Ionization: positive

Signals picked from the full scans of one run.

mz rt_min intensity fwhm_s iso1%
652.657 16.78 8.8e1 8 -
686.653 16.78 6.8e1 6 -
762.725 16.78 3.1e1 4 -
650.643 16.79 1.1e2 12 -
581.585 16.79 7.2e1 5 -
149.938 16.79 2.5e1 4 -
692.692 16.79 8.5e1 3 -
635.625 16.79 8.2e1 5 -
591.555 16.79 6.3e1 5 -
281.055 16.79 4.9e1 4 -
534.507 16.80 7.7e1 6 -
742.735 16.80 2.6e1 5 -
565.197 16.81 9.5e1 7 -
638.634 16.81 9.1e1 5 -
535.506 16.81 6.4e1 4 -
111.018 16.81 2.0e1 6 -
565.187 16.82 8.9e1 5 -
522.133 16.82 7.8e1 5 45
611.615 16.82 5.2e1 4 -
566.192 16.83 6.9e1 4 -
505.104 16.83 5.8e1 3 -
541.391 16.83 4.0e1 3 -
509.459 16.83 3.6e1 5 -
524.519 16.84 8.6e1 5 -
631.583 16.84 8.2e1 7 -
414.274 16.84 6.7e1 5 -
397.319 16.84 2.3e1 4 -
103.957 16.84 2.1e1 13 -
638.646 16.84 1.0e2 3 -
520.478 16.84 6.1e1 4 -
610.169 16.84 2.4e1 4 -
630.596 16.85 9.8e1 8 -
522.503 16.85 8.2e1 14 -
510.496 16.85 8.0e1 16 -
670.617 16.85 6.5e1 3 -
657.603 16.85 6.1e1 3 -
682.711 16.85 2.8e1 4 -
633.616 16.86 7.4e1 5 -
651.633 16.86 6.7e1 6 -
391.294 16.86 5.4e1 5 -
